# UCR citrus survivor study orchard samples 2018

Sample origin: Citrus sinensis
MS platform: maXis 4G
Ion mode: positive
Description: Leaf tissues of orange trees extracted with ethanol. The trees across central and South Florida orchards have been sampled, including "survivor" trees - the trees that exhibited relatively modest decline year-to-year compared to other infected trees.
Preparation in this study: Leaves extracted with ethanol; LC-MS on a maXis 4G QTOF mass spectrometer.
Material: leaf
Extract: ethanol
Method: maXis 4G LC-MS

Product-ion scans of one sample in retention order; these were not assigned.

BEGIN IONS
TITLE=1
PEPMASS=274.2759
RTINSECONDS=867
83.0501 3
137.0974 4
191.0010 2
202.0950 3
205.0450 3
209.7518 3
251.8743 4
256.1355 5
257.1280 2
261.2248 4
269.3050 1
274.2754 100
END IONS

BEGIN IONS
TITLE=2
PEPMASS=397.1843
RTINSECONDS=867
90.9780 38
111.1222 27
123.0437 21
137.0374 13
151.0430 15
153.0518 12
157.1034 18
158.0098 13
158.9655 21
161.0968 12
197.0793 16
205.0866 12
205.9962 17
209.0389 14
209.0795 25
210.0846 20
213.0551 12
222.0894 14
223.0936 30
223.1343 15
225.0688 15
226.8648 20
227.0870 12
233.1501 23
243.0183 14
267.1295 13
276.1320 14
303.1502 14
307.1046 18
319.2272 13
321.2268 28
337.1581 23
395.1708 45
395.2080 50
395.2843 19
397.1845 100
END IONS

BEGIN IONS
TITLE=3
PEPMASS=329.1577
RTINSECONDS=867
90.9746 10
101.0720 18
107.9663 12
123.0382 11
135.0095 12
137.0566 17
155.0842 19
165.0644 11
171.0469 8
171.1046 10
181.0816 8
183.0792 33
197.0569 9
197.0792 12
199.0399 10
201.0570 14
211.0712 12
217.0476 7
219.1661 9
227.0633 7
230.8616 7
239.0712 25
240.0762 8
241.0524 9
243.0775 9
253.0868 20
255.1237 20
256.0664 8
263.8937 9
270.8589 8
271.0983 45
285.1146 15
286.1175 15
297.1091 17
327.1664 81
329.1597 100
END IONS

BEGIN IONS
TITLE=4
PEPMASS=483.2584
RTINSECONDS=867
80.9483 29
115.0799 22
123.0439 87
124.0857 14
132.9865 14
137.0589 19
158.9573 30
160.0376 15
163.0358 15
179.1040 17
193.0901 14
195.0981 32
209.0826 16
212.0625 20
221.0961 17
226.9551 16
237.1059 16
239.0898 19
243.1808 18
244.8470 15
251.1273 45
252.1234 17
261.3143 15
262.1078 15
263.1183 17
265.1116 23
270.9745 15
283.1161 23
308.1836 16
325.1912 17
337.1531 16
409.2193 17
480.3370 16
481.2412 100
481.3615 20
483.2577 52
END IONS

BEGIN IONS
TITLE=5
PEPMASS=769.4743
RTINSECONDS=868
121.0611 2
124.9357 4
156.9976 3
170.9813 13
179.0004 4
194.0522 2
213.0482 3
227.0267 2
236.1257 3
254.1451 4
266.1185 2
267.1158 2
290.9312 2
315.9347 2
323.2055 4
326.2154 4
362.9354 3
394.1629 2
395.2426 3
433.2010 3
465.2441 3
467.2600 3
468.2669 3
489.2318 9
490.2364 3
491.2525 3
512.2676 2
518.8564 3
530.9510 2
598.3627 3
635.1695 3
696.8151 2
713.6318 2
766.5407 3
767.4855 4
769.4749 100
END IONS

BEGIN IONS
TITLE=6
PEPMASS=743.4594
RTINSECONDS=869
123.0406 3
148.9988 13
170.9807 12
179.1047 2
197.1093 2
216.9132 2
226.9470 2
239.1305 2
279.1491 2
300.2502 2
301.2100 5
306.2770 8
308.2925 4
323.1969 9
328.1783 2
337.2744 3
387.1821 2
409.2021 2
437.2073 2
443.2514 2
460.1892 2
465.2359 13
469.2726 3
484.2729 2
487.2276 6
488.2283 3
539.2818 2
599.5069 4
600.5150 2
613.5010 2
615.4959 2
621.4879 10
622.4861 2
740.3590 2
741.6620 4
743.4590 100
END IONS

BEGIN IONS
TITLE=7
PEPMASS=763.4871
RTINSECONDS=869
101.0706 18
135.0745 11
144.0478 14
148.9974 27
173.1304 12
184.8884 8
211.0970 11
216.9259 8
221.1103 9
226.9547 14
283.0841 9
287.1655 8
305.1348 9
307.2862 8
311.1430 14
327.2251 12
338.2728 8
370.1297 8
372.9987 10
422.8804 9
467.2437 15
489.2430 9
533.4203 9
535.3754 9
597.5004 10
619.4724 31
620.4670 13
636.4598 8
637.4788 9
638.4809 10
745.4673 31
746.4797 75
747.4735 14
760.4396 12
761.3762 16
763.4883 100
END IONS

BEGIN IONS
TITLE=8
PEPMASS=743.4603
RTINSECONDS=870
93.0657 3
124.9387 4
148.9989 19
166.0824 3
170.9815 16
237.1235 3
263.2446 2
267.1262 4
301.2150 8
303.2246 5
306.2799 10
307.1728 2
308.2965 3
323.1943 7
342.0842 2
391.1804 2
423.2043 2
442.9915 3
443.2475 3
444.9093 2
465.2393 13
466.2494 7
467.2396 4
487.2184 9
487.4593 2
599.5070 9
600.5078 7
614.5453 3
621.4913 11
622.4814 3
673.3817 3
676.5749 3
740.6130 2
740.7106 3
741.3681 4
743.4598 100
END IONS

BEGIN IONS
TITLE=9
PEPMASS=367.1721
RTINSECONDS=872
80.9490 18
82.9477 16
90.9733 14
108.0543 16
123.0088 13
123.0416 32
123.0838 14
124.0423 17
137.0363 14
137.0578 26
158.9689 18
164.9882 14
179.0380 16
185.8878 14
195.0994 14
196.0743 31
237.1075 23
242.9342 13
251.0281 16
263.1873 18
277.1354 15
279.1254 25
293.1395 16
294.1328 20
295.1535 41
299.1075 16
323.2743 15
325.1104 14
333.2119 14
356.9470 15
365.0047 16
365.1091 65
365.1447 79
365.1935 49
365.2720 35
367.1715 100
END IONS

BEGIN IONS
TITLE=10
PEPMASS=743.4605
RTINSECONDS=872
90.9782 4
97.0634 3
127.1153 4
148.9974 22
170.9785 8
211.0116 8
216.9276 4
226.9539 4
243.0297 3
272.2007 3
301.1622 4
301.2083 13
306.2789 15
307.2913 5
308.2870 13
309.2913 5
323.1938 17
337.2758 5
339.1657 3
421.1391 3
437.1992 4
440.2246 3
443.2520 6
459.1919 5
465.2354 16
487.2215 25
488.2238 4
501.8611 3
553.4692 5
561.3355 4
599.5018 11
600.5128 6
621.4874 7
622.4896 4
669.6285 3
743.4579 100
END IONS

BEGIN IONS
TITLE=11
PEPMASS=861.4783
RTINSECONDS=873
101.0699 1
112.0505 1
158.9594 1
167.0359 1
181.0874 2
198.9588 1
226.9483 1
228.9752 2
239.1222 1
251.1243 2
270.9865 9
288.9983 4
301.2133 2
323.1977 3
325.2097 2
329.0293 27
330.0365 3
345.0258 1
362.9345 1
367.1683 1
420.8813 2
457.2057 2
583.2527 26
584.2606 7
585.2556 5
603.2198 2
605.2401 15
606.2367 4
607.2497 6
607.3407 1
680.9835 2
725.0197 1
743.4574 2
858.4070 1
859.4616 2
861.4753 100
END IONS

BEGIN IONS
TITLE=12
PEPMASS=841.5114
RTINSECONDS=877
85.1002 6
226.9526 11
248.8804 6
270.9893 6
288.9055 6
288.9387 6
296.0047 7
313.2769 11
314.2796 7
323.0393 7
337.2713 7
353.2680 25
360.2578 6
377.2674 14
430.9101 12
566.8866 8
579.2762 20
580.2510 7
580.2782 6
601.2662 10
613.4822 52
614.4849 22
615.4936 71
615.6509 10
616.4979 44
617.5058 15
618.5278 8
655.4966 5
689.5282 6
706.4283 5
769.4850 7
773.4551 7
777.4501 6
837.4734 11
839.4958 89
841.5097 100
END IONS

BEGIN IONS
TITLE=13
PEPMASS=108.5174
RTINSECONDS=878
74.9982 10
77.9970 20
80.9393 13
84.0032 16
87.0033 100
88.0030 12
89.0368 18
92.0550 18
96.0090 17
97.0131 22
98.0120 75
105.0118 29
END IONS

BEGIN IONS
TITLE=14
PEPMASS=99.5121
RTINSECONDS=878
76.9430 4
78.9969 4
79.9979 11
84.9954 7
86.9980 8
88.0043 81
88.1087 8
89.0039 10
97.0091 100
98.0081 43
END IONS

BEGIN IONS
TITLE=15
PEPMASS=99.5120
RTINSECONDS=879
78.9988 18
79.9958 5
88.0039 70
89.0020 23
97.0095 100
98.0071 37
END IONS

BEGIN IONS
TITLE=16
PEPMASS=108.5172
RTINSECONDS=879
77.9998 17
82.9945 7
85.0072 10
86.0089 20
87.0033 77
88.0029 30
89.9516 8
90.9505 7
91.9864 10
96.0100 100
97.0093 78
97.9318 6
98.0135 62
98.9265 4
99.0139 9
100.0142 7
105.0152 16
106.0142 29
END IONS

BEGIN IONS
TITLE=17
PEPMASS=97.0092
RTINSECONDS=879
77.9981 7
87.0024 15
88.0032 39
89.0036 6
89.1212 3
97.0091 100
END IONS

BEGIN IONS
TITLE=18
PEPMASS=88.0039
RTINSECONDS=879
77.9990 100
85.0073 39
88.0044 37
END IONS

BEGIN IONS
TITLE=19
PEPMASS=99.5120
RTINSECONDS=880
78.9989 9
83.9974 5
87.0045 22
88.0045 66
89.0019 13
96.0082 16
97.0093 100
98.0073 39
END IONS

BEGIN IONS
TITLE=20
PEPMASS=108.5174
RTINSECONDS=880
77.9986 20
82.9962 6
86.0065 11
87.0039 100
88.0038 6
95.0107 7
96.0085 74
97.0095 6
98.0141 6
105.0150 5
END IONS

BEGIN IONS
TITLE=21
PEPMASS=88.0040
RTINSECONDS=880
76.9986 25
77.9995 100
82.9975 13
86.0071 13
END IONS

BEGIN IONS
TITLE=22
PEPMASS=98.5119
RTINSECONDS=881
77.9997 16
78.9970 11
82.9966 10
83.9974 4
87.0037 100
88.0039 30
89.0018 14
96.0088 28
97.0080 31
END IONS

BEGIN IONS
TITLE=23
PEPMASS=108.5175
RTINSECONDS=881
77.9984 17
86.0049 6
87.0036 100
95.0114 5
96.0088 58
99.0126 5
99.9485 7
105.0144 7
END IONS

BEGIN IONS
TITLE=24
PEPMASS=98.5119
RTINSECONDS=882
77.9985 15
87.0040 100
88.0048 16
95.0118 5
96.0090 74
97.0092 19
END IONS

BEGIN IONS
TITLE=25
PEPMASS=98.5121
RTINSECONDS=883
77.9988 13
82.9959 5
87.0039 100
96.0093 48
97.0096 11
END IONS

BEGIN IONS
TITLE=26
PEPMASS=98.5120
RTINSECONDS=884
77.9994 28
82.9947 5
87.0043 100
88.0046 6
95.0110 6
96.0094 81
97.0099 5
END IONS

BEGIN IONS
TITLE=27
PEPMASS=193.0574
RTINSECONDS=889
89.9370 19
95.0862 17
111.9864 17
120.0240 21
123.9649 73
128.0618 45
128.9512 41
129.9488 17
133.0203 21
135.0441 36
135.9491 18
138.0327 18
140.9240 27
143.0241 57
146.9769 20
150.9535 20
152.0290 20
154.8377 22
159.0278 28
161.0354 99
161.2017 31
162.0427 18
170.0410 55
173.0362 18
178.0556 35
179.0444 100
182.0321 17
183.0307 22
183.0788 22
185.0580 42
189.0567 29
191.0700 17
193.0599 72
END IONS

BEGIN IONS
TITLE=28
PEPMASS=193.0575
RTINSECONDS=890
96.9619 11
112.0089 13
125.9642 17
128.9514 43
129.9549 14
131.9742 16
133.9570 17
134.0213 22
135.0482 26
135.9674 12
143.0280 17
146.9733 15
147.0167 12
148.9889 13
151.0004 12
152.0292 51
155.0869 23
156.1268 11
160.0209 29
160.0458 16
161.0373 100
163.0098 10
164.9865 13
167.0864 10
170.0399 58
170.9757 13
171.0429 16
171.9800 12
175.0332 25
178.0489 16
179.0474 30
185.0657 22
187.0579 29
187.9317 13
189.0331 12
193.0555 20
END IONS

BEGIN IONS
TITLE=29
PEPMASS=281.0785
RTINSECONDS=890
83.0857 11
105.0363 9
111.1182 10
137.9600 9
174.9001 12
177.8579 10
185.0655 10
189.1139 9
191.9349 11
193.9110 13
193.9993 9
198.0073 9
198.8927 13
211.0550 9
212.8350 9
214.0544 15
214.9562 15
215.9984 11
216.0409 8
223.0987 14
227.0679 11
229.0866 13
241.8791 30
242.1027 12
243.1112 12
249.0746 9
252.8809 13
254.0904 13
256.8997 11
257.9097 9
258.0828 9
258.8736 11
259.8917 13
272.0927 15
279.1696 9
281.0803 100
END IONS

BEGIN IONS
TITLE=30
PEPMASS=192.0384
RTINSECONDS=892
100.9573 14
105.9505 13
119.0492 13
128.9497 100
129.0694 23
129.9839 13
141.9701 18
146.9598 14
146.9940 13
148.9874 45
149.9371 21
151.0086 16
152.0281 14
154.9060 15
158.0691 19
160.0173 13
164.9840 30
165.0677 14
167.9631 20
172.0271 45
181.0290 16
187.0475 18
188.0655 16
189.0609 22
190.0632 14
192.0349 22
END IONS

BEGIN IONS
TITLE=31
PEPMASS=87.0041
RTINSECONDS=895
77.0021 32
81.9981 47
87.0048 100
END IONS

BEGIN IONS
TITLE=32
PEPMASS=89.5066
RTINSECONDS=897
77.9986 17
87.0040 100
END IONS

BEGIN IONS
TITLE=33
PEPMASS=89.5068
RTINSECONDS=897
77.0009 8
77.9990 37
81.9383 11
82.9956 6
86.0057 15
87.0041 100
88.0041 5
END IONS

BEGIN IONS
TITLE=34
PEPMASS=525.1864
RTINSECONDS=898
175.0401 6
213.0527 10
265.0836 100
266.0875 23
267.0999 23
268.1000 6
281.0791 47
282.0839 7
299.0859 6
END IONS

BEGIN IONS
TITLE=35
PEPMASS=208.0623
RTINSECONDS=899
84.9583 100
98.9617 22
102.9684 25
125.9844 42
128.0628 37
128.9504 57
131.0505 36
140.0923 23
146.9594 19
158.9290 27
166.9405 21
167.0244 45
167.0841 19
169.0271 23
169.9944 23
175.0295 23
178.0292 23
178.0754 26
179.0332 42
183.0791 34
183.9143 22
185.0977 36
185.9277 19
187.0335 36
189.0524 38
196.0321 23
197.0561 26
199.0365 73
200.0453 59
201.0549 20
201.0879 24
END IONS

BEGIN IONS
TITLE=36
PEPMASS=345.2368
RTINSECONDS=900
79.0562 9
81.0328 37
81.0700 12
107.0842 12
116.0713 15
125.0574 18
131.0488 12
144.9640 9
155.8792 11
157.8958 9
168.9255 14
180.8711 9
184.0463 9
185.0602 66
186.9678 11
192.0767 10
199.9766 10
203.1838 23
213.0534 100
229.0870 26
232.9562 11
243.1705 84
243.8687 10
244.1721 10
247.0586 12
262.9603 11
269.8699 11
278.1198 14
278.9963 23
285.9073 10
301.9119 15
308.0929 9
321.0609 9
321.9480 13
327.0153 9
341.9874 9
END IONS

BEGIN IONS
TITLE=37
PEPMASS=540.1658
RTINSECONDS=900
280.1358 5
281.0807 100
282.0807 17
283.0887 5
299.0904 12
300.0888 6
309.1085 5
331.0570 4
518.1049 4
END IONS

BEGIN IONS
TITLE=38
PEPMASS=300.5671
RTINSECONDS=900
91.0539 12
175.0394 100
178.1991 11
182.0759 14
185.0577 33
187.0425 29
189.9743 11
195.8739 11
195.8990 17
213.0546 70
214.0531 17
215.9879 10
228.0801 15
229.0852 41
230.1377 10
231.0994 45
241.0583 11
241.1422 15
243.0684 22
256.9956 11
257.0640 14
258.0802 13
261.0535 12
262.8353 17
275.0567 18
275.8763 11
276.8942 13
277.1976 14
278.0480 14
281.0688 13
287.0628 13
287.0866 15
288.0733 14
290.0947 13
292.9630 11
296.2833 11
END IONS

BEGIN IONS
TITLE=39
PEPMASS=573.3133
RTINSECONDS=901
81.0303 7
125.0575 12
135.1189 7
183.0990 6
213.0529 10
229.0866 6
243.1709 34
343.0286 5
345.2394 100
346.2422 10
348.9838 4
349.1362 23
350.1424 5
379.0710 6
END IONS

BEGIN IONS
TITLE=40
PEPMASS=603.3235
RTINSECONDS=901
81.0331 9
125.0556 6
175.0420 6
183.0968 8
210.9981 7
213.0537 33
228.0757 6
230.1034 8
233.8428 8
235.9792 5
243.1720 20
244.0402 6
244.1772 7
251.0638 6
264.9791 6
274.0890 6
277.0858 6
283.0885 11
345.2397 100
346.2427 23
348.9911 5
349.1393 35
350.1465 6
362.0453 8
364.8049 7
369.0250 5
371.1088 6
373.2193 8
374.0094 7
378.0382 8
474.1009 7
475.3680 6
477.1337 6
503.0252 6
507.8465 5
529.8930 5
END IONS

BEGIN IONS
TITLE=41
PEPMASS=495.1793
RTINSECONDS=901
213.0542 5
251.0678 35
252.0712 6
265.0836 100
266.0869 19
267.1002 35
268.1017 5
285.1089 5
END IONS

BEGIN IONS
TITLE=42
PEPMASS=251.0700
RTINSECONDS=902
89.9401 6
94.9806 5
97.1027 6
99.0810 5
107.0506 6
115.9608 12
126.9653 5
133.9735 5
142.0415 8
153.0738 6
153.9805 7
154.9797 6
157.9671 6
175.1474 6
177.0555 6
190.1418 5
190.9630 7
193.0653 6
195.0692 6
197.0589 9
203.8824 5
207.9713 5
210.0103 5
211.9439 8
216.0442 5
219.0273 6
221.0599 5
224.9318 6
230.9088 5
231.1367 7
241.0655 6
242.0054 6
243.8974 7
245.0509 6
249.1063 5
251.0691 100
END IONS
